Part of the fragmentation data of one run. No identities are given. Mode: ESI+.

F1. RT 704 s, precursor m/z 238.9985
m/z:59.0538 relInt:6, m/z:77.0407 relInt:4, m/z:80.9497 relInt:4, m/z:88.9382 relInt:4, m/z:89.0578 relInt:3, m/z:105.0346 relInt:30, m/z:114.9547 relInt:2, m/z:116.9684 relInt:56, m/z:117.9713 relInt:16, m/z:118.9738 relInt:4,
m/z:119.0861 relInt:2, m/z:134.9807 relInt:4, m/z:152.8913 relInt:4, m/z:163.0760 relInt:43, m/z:163.1284 relInt:3, m/z:180.9788 relInt:8, m/z:196.0399 relInt:20, m/z:196.9509 relInt:2, m/z:197.0412 relInt:47, m/z:221.0227 relInt:3,
m/z:221.1581 relInt:4, m/z:238.9996 relInt:100

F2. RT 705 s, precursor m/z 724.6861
m/z:147.1171 relInt:4, m/z:161.1333 relInt:4, m/z:189.1615 relInt:2, m/z:203.1767 relInt:2, m/z:243.2119 relInt:2, m/z:259.2445 relInt:2, m/z:337.0385 relInt:2, m/z:369.3495 relInt:100, m/z:429.3755 relInt:2, m/z:430.3878 relInt:4,
m/z:431.3748 relInt:2, m/z:530.3063 relInt:3, m/z:602.8510 relInt:2, m/z:609.5115 relInt:3, m/z:621.0452 relInt:2, m/z:664.4454 relInt:2, m/z:664.9708 relInt:3, m/z:689.6490 relInt:2, m/z:706.7140 relInt:5, m/z:707.4824 relInt:4,
m/z:707.5399 relInt:4, m/z:724.6895 relInt:38

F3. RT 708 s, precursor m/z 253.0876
m/z:59.0634 relInt:45, m/z:88.9379 relInt:3, m/z:114.9528 relInt:3, m/z:116.9685 relInt:72, m/z:134.9787 relInt:6, m/z:152.9890 relInt:3, m/z:195.0361 relInt:100, m/z:253.0886 relInt:12

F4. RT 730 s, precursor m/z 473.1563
m/z:59.0638 relInt:1, m/z:116.9682 relInt:16, m/z:134.9788 relInt:4, m/z:152.9887 relInt:2, m/z:195.0358 relInt:81, m/z:217.0243 relInt:1, m/z:237.0825 relInt:100, m/z:279.0917 relInt:9, m/z:368.9864 relInt:2, m/z:390.9704 relInt:1,
m/z:413.2650 relInt:2, m/z:473.1557 relInt:20

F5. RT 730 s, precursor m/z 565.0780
m/z:116.9684 relInt:3, m/z:195.0362 relInt:23, m/z:268.9471 relInt:3, m/z:295.0028 relInt:1, m/z:310.9973 relInt:4, m/z:329.0073 relInt:12, m/z:353.0417 relInt:4, m/z:371.0529 relInt:100, m/z:565.0781 relInt:10

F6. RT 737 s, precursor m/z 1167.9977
m/z:165.0908 relInt:1, m/z:429.3708 relInt:100, m/z:430.3793 relInt:2, m/z:445.3655 relInt:30, m/z:503.4185 relInt:4, m/z:721.6182 relInt:1, m/z:1167.9889 relInt:72

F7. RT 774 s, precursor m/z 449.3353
m/z:59.0631 relInt:94, m/z:116.9674 relInt:3, m/z:195.0361 relInt:11, m/z:196.0422 relInt:3, m/z:197.0426 relInt:3, m/z:217.0169 relInt:2, m/z:232.9855 relInt:2, m/z:238.9988 relInt:2, m/z:253.0863 relInt:1, m/z:254.0914 relInt:3,
m/z:254.9998 relInt:1, m/z:255.0910 relInt:4, m/z:272.9744 relInt:1, m/z:344.9669 relInt:1, m/z:345.0115 relInt:3, m/z:361.0323 relInt:2, m/z:363.9828 relInt:1, m/z:387.0785 relInt:2, m/z:449.3377 relInt:100

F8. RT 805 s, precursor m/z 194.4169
m/z:88.9378 relInt:16, m/z:90.9171 relInt:1, m/z:92.9336 relInt:3, m/z:97.9916 relInt:1, m/z:98.9768 relInt:3, m/z:114.9532 relInt:9, m/z:116.9684 relInt:100, m/z:134.9790 relInt:6, m/z:135.0454 relInt:1, m/z:135.0932 relInt:3,
m/z:152.9877 relInt:2, m/z:158.0117 relInt:5

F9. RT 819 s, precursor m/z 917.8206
m/z:59.0628 relInt:7, m/z:822.4673 relInt:3, m/z:832.5792 relInt:8, m/z:835.6489 relInt:3, m/z:840.4650 relInt:1, m/z:882.5572 relInt:1, m/z:917.8214 relInt:100

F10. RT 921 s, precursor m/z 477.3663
m/z:59.0630 relInt:58, m/z:105.0284 relInt:3, m/z:177.1086 relInt:4, m/z:195.0342 relInt:18, m/z:217.0186 relInt:10, m/z:223.0293 relInt:6, m/z:226.9910 relInt:4, m/z:241.1021 relInt:2, m/z:269.0322 relInt:4, m/z:283.2237 relInt:13,
m/z:314.9844 relInt:5, m/z:345.1028 relInt:6, m/z:356.9654 relInt:4, m/z:365.1007 relInt:4, m/z:372.9473 relInt:5, m/z:416.9455 relInt:4, m/z:416.9858 relInt:10, m/z:417.0532 relInt:14, m/z:417.0853 relInt:8, m/z:433.0447 relInt:3,
m/z:460.2769 relInt:11, m/z:477.3668 relInt:100

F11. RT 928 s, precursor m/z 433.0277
m/z:104.9919 relInt:2, m/z:116.9675 relInt:5, m/z:195.0362 relInt:17, m/z:196.0385 relInt:4, m/z:197.0422 relInt:5, m/z:205.0107 relInt:2, m/z:217.0173 relInt:14, m/z:221.0109 relInt:3, m/z:237.0839 relInt:7, m/z:238.0844 relInt:9,
m/z:238.9992 relInt:100, m/z:239.0882 relInt:15, m/z:262.9805 relInt:4, m/z:263.0527 relInt:7, m/z:268.9966 relInt:5, m/z:303.0104 relInt:3, m/z:314.9865 relInt:12, m/z:345.0559 relInt:9, m/z:347.9587 relInt:8, m/z:372.9418 relInt:7,
m/z:416.2592 relInt:4, m/z:433.0244 relInt:34

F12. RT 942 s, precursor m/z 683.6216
m/z:59.0621 relInt:24, m/z:545.2787 relInt:7, m/z:545.3914 relInt:6, m/z:545.4252 relInt:10, m/z:579.5306 relInt:6, m/z:623.2954 relInt:8, m/z:623.3188 relInt:25, m/z:666.4567 relInt:28, m/z:666.4788 relInt:5, m/z:683.6210 relInt:100

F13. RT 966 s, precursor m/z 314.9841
m/z:59.0624 relInt:8, m/z:98.9763 relInt:4, m/z:105.0319 relInt:3, m/z:116.9682 relInt:8, m/z:128.9571 relInt:6, m/z:145.0214 relInt:2, m/z:149.0580 relInt:5, m/z:184.9727 relInt:5, m/z:194.9622 relInt:11, m/z:212.9033 relInt:6,
m/z:227.0269 relInt:9, m/z:232.9913 relInt:10, m/z:242.1933 relInt:6, m/z:254.9762 relInt:13, m/z:255.0049 relInt:13, m/z:255.0396 relInt:5, m/z:256.9676 relInt:33, m/z:274.9680 relInt:5, m/z:280.2325 relInt:4, m/z:298.2480 relInt:3,
m/z:298.2705 relInt:4, m/z:314.9875 relInt:100

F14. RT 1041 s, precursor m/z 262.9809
m/z:82.9989 relInt:9, m/z:98.9753 relInt:8, m/z:101.0092 relInt:14, m/z:101.9505 relInt:23, m/z:102.9685 relInt:2, m/z:104.9931 relInt:57, m/z:105.0295 relInt:3, m/z:142.9762 relInt:11, m/z:143.0253 relInt:15, m/z:143.0550 relInt:16,
m/z:160.9829 relInt:3, m/z:161.0662 relInt:4, m/z:162.0072 relInt:16, m/z:180.0187 relInt:2, m/z:180.9787 relInt:9, m/z:195.0372 relInt:6, m/z:202.9631 relInt:3, m/z:203.0306 relInt:7, m/z:203.0767 relInt:9, m/z:203.1103 relInt:9,
m/z:220.9704 relInt:3, m/z:262.9810 relInt:100

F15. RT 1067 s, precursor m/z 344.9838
m/z:59.0633 relInt:2, m/z:104.9929 relInt:26, m/z:138.9675 relInt:1, m/z:180.9781 relInt:4, m/z:181.0158 relInt:10, m/z:198.9958 relInt:1, m/z:199.0241 relInt:6, m/z:220.9665 relInt:2, m/z:222.9131 relInt:1, m/z:224.9935 relInt:2,
m/z:225.0154 relInt:2, m/z:225.0608 relInt:1, m/z:240.9272 relInt:1, m/z:241.0164 relInt:1, m/z:241.0765 relInt:2, m/z:262.9810 relInt:100, m/z:263.0150 relInt:6, m/z:263.0534 relInt:1, m/z:285.0668 relInt:2, m/z:302.9681 relInt:2,
m/z:328.0774 relInt:7, m/z:344.9845 relInt:82

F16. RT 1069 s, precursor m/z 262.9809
m/z:82.9990 relInt:9, m/z:98.9762 relInt:7, m/z:101.0092 relInt:18, m/z:101.9502 relInt:5, m/z:104.9930 relInt:64, m/z:105.0290 relInt:3, m/z:116.9687 relInt:4, m/z:142.9750 relInt:3, m/z:143.0176 relInt:14, m/z:143.0556 relInt:20,
m/z:159.0322 relInt:2, m/z:161.0653 relInt:4, m/z:162.0042 relInt:4, m/z:164.9199 relInt:6, m/z:180.9784 relInt:9, m/z:195.0350 relInt:8, m/z:203.0371 relInt:3, m/z:203.0758 relInt:14, m/z:203.1139 relInt:8, m/z:204.9760 relInt:2,
m/z:220.9701 relInt:7, m/z:262.9818 relInt:100

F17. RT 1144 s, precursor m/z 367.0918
m/z:59.0630 relInt:89, m/z:175.0141 relInt:2, m/z:195.0379 relInt:5, m/z:219.0002 relInt:2, m/z:246.9458 relInt:3, m/z:278.9059 relInt:1, m/z:280.0986 relInt:2, m/z:307.9765 relInt:3, m/z:309.0390 relInt:100, m/z:340.0743 relInt:1,
m/z:340.0892 relInt:8, m/z:367.0923 relInt:83

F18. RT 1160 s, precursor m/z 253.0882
m/z:59.0631 relInt:41, m/z:88.9371 relInt:3, m/z:114.9527 relInt:2, m/z:116.9677 relInt:76, m/z:134.9789 relInt:6, m/z:152.9885 relInt:3, m/z:195.0359 relInt:100, m/z:253.0883 relInt:12

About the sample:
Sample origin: Homo sapiens
Study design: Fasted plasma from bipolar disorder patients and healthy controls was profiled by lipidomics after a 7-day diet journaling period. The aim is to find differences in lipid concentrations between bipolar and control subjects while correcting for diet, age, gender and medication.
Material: fasted plasma
Method: positive mode QTOF
Clinical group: healthy control
Data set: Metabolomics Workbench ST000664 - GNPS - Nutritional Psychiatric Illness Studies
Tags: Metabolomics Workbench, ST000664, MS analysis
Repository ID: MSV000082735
